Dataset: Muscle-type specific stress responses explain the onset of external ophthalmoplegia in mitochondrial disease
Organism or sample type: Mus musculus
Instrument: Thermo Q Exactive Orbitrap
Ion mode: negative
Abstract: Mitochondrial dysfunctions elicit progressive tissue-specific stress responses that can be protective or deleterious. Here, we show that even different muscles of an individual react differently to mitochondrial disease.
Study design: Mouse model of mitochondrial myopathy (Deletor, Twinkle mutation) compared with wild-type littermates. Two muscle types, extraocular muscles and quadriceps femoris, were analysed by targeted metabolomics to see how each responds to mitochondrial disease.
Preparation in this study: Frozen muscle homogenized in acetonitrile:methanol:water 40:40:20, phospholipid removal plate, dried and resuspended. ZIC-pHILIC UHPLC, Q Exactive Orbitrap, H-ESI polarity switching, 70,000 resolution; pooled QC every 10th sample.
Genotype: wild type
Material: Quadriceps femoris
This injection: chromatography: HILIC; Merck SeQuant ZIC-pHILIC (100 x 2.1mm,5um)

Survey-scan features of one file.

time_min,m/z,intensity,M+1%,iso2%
19.86,59.014,5.6e6,-,-
19.96,85.030,2.4e5,-,-
19.98,89.002,3.6e5,-,-
20.02,60.981,3.0e6,-,-
20.02,60.930,3.8e5,-,-
20.02,120.972,3.2e5,-,-
20.06,96.970,1.3e6,-,-
20.08,60.995,3.8e6,-,-
20.08,59.014,3.3e6,-,-
20.10,60.998,1.9e6,-,-
20.12,60.990,3.5e6,-,-
20.14,91.029,4.6e5,-,-
20.14,136.950,2.4e5,-,-
20.14,87.045,2.0e5,-,-
20.16,61.006,8.5e6,-,-
20.22,61.044,7.3e5,-,-
20.26,60.980,7.9e6,-,-
20.26,60.998,2.1e6,-,-
20.28,59.014,3.1e6,-,-
20.30,74.994,6.9e5,-,-
20.30,156.012,2.7e5,-,-
20.32,61.006,7.7e6,-,-
20.34,61.005,1.6e6,-,-
20.38,90.972,4.2e5,-,-
20.42,143.108,3.2e5,-,-
20.44,60.980,8.5e6,-,-
20.44,59.014,3.3e6,-,-
20.44,115.040,2.6e5,-,-
20.60,91.668,2.8e5,-,-
20.62,60.988,1.9e6,-,-
20.68,59.014,3.5e6,-,-
20.68,129.056,5.6e5,-,-
20.68,89.047,3.3e5,-,-
20.70,85.030,3.2e5,-,-
20.74,59.985,5.7e5,-,-
20.74,74.025,2.8e5,-,-
20.76,166.054,8.3e5,-,-
20.82,213.078,3.7e5,-,-
20.88,101.025,3.8e5,-,-
20.94,94.994,3.5e5,-,-
21.02,59.014,3.6e6,-,-
21.04,165.041,6.3e5,-,-
21.08,85.030,3.6e5,-,-
21.10,59.014,3.7e6,-,-
21.10,74.025,2.2e5,-,-
21.14,75.009,3.1e5,-,-
21.24,163.061,3.4e5,-,-
21.28,256.236,5.6e5,-,-
21.28,143.108,4.9e5,-,-
21.28,59.025,4.7e5,-,-
21.36,100.947,3.3e5,-,-
21.40,59.014,3.3e6,-,-
21.42,60.986,1.3e6,-,-
21.44,98.950,9.5e5,-,-
21.46,61.006,6.2e6,-,-
21.46,62.013,5.3e5,-,-
21.50,56.996,5.5e5,-,-
21.56,60.010,1.7e6,-,-
21.60,165.041,3.2e5,-,-
21.62,135.945,8.2e5,-,-
21.66,59.014,3.7e6,-,-
21.66,121.041,3.9e5,-,-
21.68,75.009,2.9e5,-,-
21.68,135.971,2.0e5,-,-
21.72,137.941,3.3e5,-,-
21.74,60.980,4.6e6,-,-
21.80,60.022,5.1e5,-,-
21.84,60.021,6.2e5,-,-
21.86,60.011,7.3e5,-,-
21.96,60.998,1.9e6,-,-
21.96,61.007,1.6e6,-,-
22.03,60.981,4.9e6,-,-
22.05,60.990,4.9e6,-,-
22.09,60.998,2.0e6,-,-
22.09,60.022,5.1e5,-,-
22.13,116.072,4.0e5,-,-
22.19,101.061,5.4e5,-,-
22.23,130.087,4.5e5,-,-
22.25,59.025,3.6e5,-,-
22.41,256.236,2.6e5,-,-
22.43,135.971,4.6e5,-,-
22.45,87.009,3.4e5,-,-
22.47,61.007,9.6e5,-,-
22.49,61.006,7.0e6,-,-
22.49,61.012,9.2e5,-,-
22.51,75.009,3.3e5,-,-
22.55,60.980,3.0e6,-,-
22.55,91.668,2.0e5,-,-
22.59,85.030,4.0e5,-,-
22.61,103.015,4.3e5,-,-
22.63,116.072,3.8e5,-,-
22.67,165.041,2.9e5,-,-
22.69,91.029,2.4e5,-,-
22.69,188.939,2.4e5,-,-
22.71,144.975,4.6e5,-,-
22.83,87.009,4.1e5,-,-
22.83,130.087,4.1e5,-,-
22.83,59.997,3.9e5,-,-
22.83,135.945,3.8e5,-,-
22.89,61.006,6.9e6,-,-
22.89,60.995,4.4e6,-,-
22.89,60.999,1.4e6,-,-
22.91,60.998,1.6e6,-,-
22.91,256.236,3.7e5,-,-
22.95,143.108,4.8e5,-,-
22.97,59.014,2.9e6,-,-
23.10,61.005,7.1e6,-,-
23.10,56.996,8.1e5,-,-
23.10,75.009,3.8e5,-,-
23.12,184.968,2.5e5,-,-
23.26,60.980,6.6e6,-,-
23.26,60.997,2.8e6,-,-
23.28,61.006,5.0e6,-,-
23.30,91.040,2.7e5,-,-
23.32,60.981,8.0e6,-,-
23.32,60.988,1.9e6,-,-
23.36,61.006,4.3e6,-,-
23.40,122.968,4.3e5,-,-
23.44,61.006,3.4e6,-,-
23.44,59.025,2.5e5,-,-
23.46,116.072,2.9e5,-,-
23.66,59.014,3.1e6,-,-
23.70,56.996,1.2e6,-,-
23.72,87.009,4.4e5,-,-
23.78,256.236,2.4e5,-,-
23.86,60.021,4.5e5,-,-
